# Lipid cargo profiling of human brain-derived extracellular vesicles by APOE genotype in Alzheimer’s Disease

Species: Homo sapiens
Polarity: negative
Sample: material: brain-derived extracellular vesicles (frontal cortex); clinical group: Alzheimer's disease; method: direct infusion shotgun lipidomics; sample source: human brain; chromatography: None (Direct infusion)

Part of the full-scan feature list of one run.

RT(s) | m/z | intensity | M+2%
83 | 795.519 | 7.2e4 | -
83 | 694.957 | 5.7e4 | -
84 | 610.452 | 8.8e4 | -
84 | 714.302 | 7.3e4 | -
84 | 774.965 | 6.7e4 | -
84 | 769.503 | 6.6e4 | -
84 | 804.938 | 6.4e4 | -
84 | 875.613 | 6.3e4 | -
84 | 867.932 | 5.8e4 | -
84 | 709.441 | 5.6e4 | -
84 | 564.331 | 5.6e4 | -
84 | 740.943 | 5.6e4 | -
84 | 900.527 | 4.9e4 | -
85 | 776.438 | 8.0e4 | -
85 | 743.487 | 7.8e4 | -
85 | 810.564 | 7.6e4 | -
85 | 650.943 | 7.3e4 | -
85 | 991.918 | 6.9e4 | -
85 | 796.600 | 6.6e4 | -
85 | 751.529 | 6.5e4 | -
85 | 658.950 | 6.1e4 | -
85 | 900.927 | 5.7e4 | -
85 | 990.925 | 4.4e4 | -
86 | 793.439 | 4.6e4 | -
86 | 770.953 | 7.7e4 | -
86 | 720.940 | 6.1e4 | -
86 | 660.449 | 5.7e4 | -
86 | 670.944 | 4.5e4 | -
87 | 700.485 | 9.8e4 | -
87 | 791.940 | 8.4e4 | -
87 | 920.925 | 7.2e4 | -
87 | 871.535 | 6.9e4 | -
87 | 890.933 | 6.9e4 | -
87 | 623.529 | 6.7e4 | -
87 | 741.943 | 6.4e4 | -
87 | 614.528 | 6.3e4 | -
87 | 674.951 | 5.9e4 | -
87 | 908.945 | 5.8e4 | -
87 | 680.957 | 5.5e4 | -
87 | 876.431 | 5.3e4 | -
87 | 924.937 | 5.2e4 | -
87 | 927.937 | 5.0e4 | -
87 | 872.842 | 4.2e4 | -
91 | 852.576 | 1.4e5 | -
91 | 754.538 | 6.9e4 | -
91 | 988.845 | 6.0e4 | -
91 | 740.012 | 1.1e5 | -
91 | 792.554 | 9.9e4 | -
92 | 825.549 | 1.3e5 | -
92 | 968.945 | 8.4e4 | -
92 | 818.628 | 6.1e4 | -
93 | 861.662 | 1.7e5 | -
93 | 863.640 | 1.7e5 | -
93 | 833.519 | 1.6e5 | -
93 | 859.527 | 1.3e5 | -
93 | 803.524 | 1.3e5 | -
93 | 795.597 | 1.2e5 | -
93 | 780.569 | 1.2e5 | -
93 | 844.607 | 1.2e5 | -
93 | 850.666 | 1.2e5 | -
93 | 603.476 | 1.1e5 | -
93 | 856.537 | 1.1e5 | -
93 | 809.553 | 1.1e5 | -
93 | 740.538 | 1.1e5 | -
93 | 881.520 | 1.1e5 | -
93 | 874.609 | 1.1e5 | -
93 | 726.946 | 1.1e5 | -
93 | 736.487 | 1.0e5 | -
93 | 775.533 | 9.7e4 | -
93 | 930.635 | 9.5e4 | -
93 | 854.502 | 9.3e4 | -
93 | 772.551 | 9.1e4 | -
93 | 949.530 | 8.9e4 | -
93 | 551.956 | 7.8e4 | -
93 | 833.554 | 7.6e4 | -
93 | 762.507 | 7.1e4 | -
93 | 661.548 | 7.0e4 | -
93 | 807.503 | 6.6e4 | -
93 | 566.443 | 6.4e4 | -
93 | 904.951 | 6.4e4 | -
93 | 753.505 | 6.3e4 | -
93 | 898.509 | 6.2e4 | -
93 | 835.568 | 5.7e4 | -
93 | 798.563 | 1.5e5 | -
93 | 622.372 | 6.9e4 | -
93 | 804.515 | 6.6e4 | -
93 | 865.503 | 6.1e4 | -
94 | 792.555 | 1.0e5 | -
94 | 711.981 | 8.5e4 | -
94 | 814.524 | 6.9e4 | -
94 | 851.659 | 6.4e4 | -
94 | 812.581 | 6.3e4 | -
94 | 872.842 | 5.7e4 | -
95 | 877.674 | 1.8e5 | -
95 | 723.981 | 1.3e5 | -
95 | 760.949 | 1.3e5 | -
95 | 822.562 | 1.3e5 | -
95 | 739.004 | 1.2e5 | -
95 | 840.532 | 1.2e5 | -
95 | 781.537 | 1.1e5 | -
